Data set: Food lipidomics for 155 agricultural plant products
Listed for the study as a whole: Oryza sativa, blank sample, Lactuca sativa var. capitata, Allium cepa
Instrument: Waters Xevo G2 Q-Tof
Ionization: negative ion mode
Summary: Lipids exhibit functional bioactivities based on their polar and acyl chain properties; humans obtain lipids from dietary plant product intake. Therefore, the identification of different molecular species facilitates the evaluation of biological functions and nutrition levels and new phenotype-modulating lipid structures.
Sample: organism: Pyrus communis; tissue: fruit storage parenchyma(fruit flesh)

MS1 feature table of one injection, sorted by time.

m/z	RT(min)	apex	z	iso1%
158.036	2.76	1.2e2	-	-
695.475	2.77	3.4e2	-	-
692.444	2.77	2.8e2	-	-
322.717	2.77	4.4e2	-	-
257.818	2.77	3.0e2	-	-
101.935	2.77	2.1e2	-	-
669.447	2.79	4.3e2	-	-
200.852	2.79	2.0e2	-	-
221.838	2.80	4.0e2	-	-
221.907	2.80	1.4e2	-	-
320.715	2.81	2.0e2	-	-
115.004	2.81	4.6e2	-	-
144.882	2.82	2.6e2	-	-
318.718	2.82	2.2e2	-	-
200.860	2.82	2.0e2	-	-
692.420	2.82	3.6e2	-	-
130.040	2.82	2.0e2	-	-
225.802	2.82	1.6e2	-	-
123.058	2.82	1.5e2	-	-
324.716	2.83	2.0e2	-	-
144.921	2.84	2.4e2	-	-
160.839	2.84	2.4e2	-	-
148.053	2.84	1.6e2	-	-
153.935	2.84	1.3e2	-	-
257.823	2.84	2.5e2	-	-
221.902	2.85	2.5e2	-	-
200.855	2.85	2.3e2	-	-
142.884	2.85	1.7e2	-	-
167.888	2.86	2.0e2	-	-
697.470	2.87	1.8e2	-	-
694.459	2.87	1.7e2	-	-
130.036	2.88	2.6e2	-	-
134.891	2.88	2.4e2	-	-
322.718	2.88	3.4e2	-	-
160.841	2.88	2.4e2	-	-
320.715	2.89	4.7e2	-	-
116.928	2.89	1.8e2	-	-
671.455	2.89	1.8e2	-	-
355.165	2.90	5.1e2	-	-
221.846	2.90	3.0e2	-	-
101.934	2.90	1.9e2	-	-
318.722	2.90	1.2e2	-	-
199.810	2.90	1.7e2	-	-
148.050	2.90	1.4e2	-	-
384.167	2.90	2.1e2	-	-
144.879	2.90	1.8e2	-	-
200.856	2.91	3.8e2	-	-
697.476	2.91	2.8e2	-	-
106.043	2.91	2.4e2	-	-
109.038	2.92	5.1e2	-	-
160.843	2.92	1.7e2	-	-
144.883	2.92	2.1e2	-	-
299.202	2.92	2.3e2	-	-
101.930	2.93	3.4e2	-	-
222.910	2.93	1.8e2	-	-
261.894	2.94	1.8e2	-	-
177.905	2.94	2.9e2	-	-
169.875	2.94	1.9e2	-	-
200.861	2.95	3.0e2	-	-
137.035	2.95	1.6e2	-	-
692.437	2.95	3.3e2	-	-
182.837	2.95	2.6e2	-	-
160.843	2.95	1.7e2	-	-
324.710	2.96	4.4e2	-	-
669.461	2.96	2.8e2	-	-
199.855	2.96	2.3e2	-	-
694.461	2.97	1.4e2	-	-
196.886	2.97	1.4e2	-	-
669.444	2.97	4.5e2	-	-
225.801	2.97	1.3e2	-	-
116.927	2.98	2.8e2	-	-
197.807	2.98	5.0e2	-	-
671.467	2.99	4.9e2	-	-
670.452	2.99	2.5e2	-	-
122.037	2.99	1.4e2	-	-
692.452	2.99	2.9e2	-	-
605.398	3.00	4.5e2	-	-
118.925	3.00	1.2e2	-	-
199.845	3.00	1.2e2	-	-
696.476	3.00	2.5e2	-	-
320.717	3.01	4.9e2	-	-
606.410	3.01	3.0e2	-	-
692.432	3.01	2.6e2	-	-
697.485	3.01	2.5e2	-	-
324.718	3.02	1.4e2	-	-
144.925	3.02	2.7e2	-	-
134.892	3.02	2.0e2	-	-
221.903	3.02	1.6e2	-	-
133.037	3.02	1.2e2	-	-
195.814	3.03	4.6e2	-	-
219.842	3.03	5.0e2	-	-
227.939	3.04	1.4e2	-	-
670.453	3.04	3.0e2	-	-
221.841	3.05	4.5e2	-	-
671.461	3.05	3.0e2	-	-
223.899	3.05	1.6e2	-	-
144.878	3.05	2.2e2	-	-
142.886	3.06	1.5e2	-	-
200.860	3.06	2.4e2	-	-
144.923	3.06	2.2e2	-	-
195.810	3.07	3.2e2	-	-
134.041	3.07	2.8e2	-	-
320.715	3.07	3.3e2	-	-
144.883	3.07	2.2e2	-	-
299.203	3.07	1.9e2	-	-
320.719	3.08	3.9e2	-	-
101.932	3.08	1.9e2	-	-
144.060	3.08	1.7e2	-	-
694.461	3.09	1.7e2	-	-
107.025	3.09	1.5e2	-	-
146.972	3.09	1.1e2	-	-
671.473	3.10	2.0e2	-	-
221.848	3.10	3.9e2	-	-
121.043	3.10	1.2e2	-	-
670.456	3.11	3.9e2	-	-
199.808	3.11	3.2e2	-	-
144.880	3.12	3.4e2	-	-
182.839	3.12	1.2e2	-	-
197.807	3.13	3.1e2	-	-
116.927	3.13	1.9e2	-	-
134.037	3.14	1.6e2	-	-
225.801	3.14	1.5e2	-	-
115.004	3.14	3.4e2	-	-
130.043	3.14	2.3e2	-	-
257.823	3.14	2.2e2	-	-
221.905	3.14	1.4e2	-	-
123.058	3.15	2.3e2	-	-
636.412	3.17	3.9e2	-	-
318.724	3.18	2.1e2	-	-
734.266	3.18	1.7e2	-	-
109.040	3.20	4.7e2	-	-
669.458	3.20	4.2e2	-	-
153.872	3.21	1.2e2	-	-
195.814	3.21	3.6e2	-	-
299.202	3.21	3.0e2	-	-
200.861	3.21	2.0e2	-	-
159.978	3.21	1.6e2	-	-
121.042	3.21	1.6e2	-	-
144.926	3.22	4.6e2	-	-
115.005	3.22	2.6e2	-	-
299.194	3.22	1.8e2	-	-
134.036	3.22	2.0e2	-	-
116.929	3.23	2.1e2	-	-
696.468	3.24	1.8e2	-	-
320.719	3.24	4.3e2	-	-
142.882	3.24	3.0e2	-	-
322.712	3.24	2.8e2	-	-
324.715	3.24	2.7e2	-	-
769.448	3.24	1.5e2	-	-
148.053	3.24	1.3e2	-	-
732.454	3.25	1.2e2	-	-
693.462	3.26	3.9e2	-	-
697.485	3.26	1.9e2	-	-
597.392	3.27	4.4e2	-	-
324.720	3.28	2.1e2	-	-
159.062	3.28	1.4e2	-	-
195.816	3.28	5.1e2	-	-
146.970	3.28	3.6e2	-	-
106.042	3.28	2.6e2	-	-
101.934	3.28	2.0e2	-	-
157.932	3.28	1.1e2	-	-
144.882	3.29	2.3e2	-	-
320.714	3.29	3.5e2	-	-
142.884	3.29	2.9e2	-	-
694.447	3.30	2.0e2	-	-
789.407	3.30	1.9e2	-	-
146.880	3.30	1.3e2	-	-
200.856	3.30	3.3e2	-	-
121.042	3.30	2.0e2	-	-
115.002	3.31	2.8e2	-	-
324.715	3.31	2.8e2	-	-
696.485	3.32	1.9e2	-	-
182.835	3.32	1.6e2	-	-
736.493	3.34	3.2e2	-	-
191.023	3.34	2.6e2	-	-
255.823	3.34	2.3e2	-	-
221.844	3.34	4.0e2	-	-
789.412	3.35	2.5e2	-	-
384.194	3.35	1.8e2	-	-
383.191	3.35	3.1e2	-	-
134.898	3.36	1.3e2	-	-
115.005	3.36	2.8e2	-	-
754.434	3.36	1.2e2	-	-
106.041	3.37	1.7e2	-	-
320.712	3.38	4.5e2	-	-
116.930	3.39	1.2e2	-	-
855.507	3.40	3.4e2	-	-
135.025	3.40	1.5e2	-	-
101.937	3.42	1.9e2	-	-
101.933	3.43	2.3e2	-	-
694.466	3.43	1.8e2	-	-
776.429	3.43	1.3e2	-	-
299.200	3.43	3.4e2	-	-
692.441	3.44	4.9e2	-	-
732.454	3.44	1.5e2	-	-
759.477	3.45	3.6e2	-	-
322.711	3.46	3.1e2	-	-
694.452	3.46	3.3e2	-	-
219.842	3.46	3.0e2	-	-
791.385	3.46	2.8e2	-	-
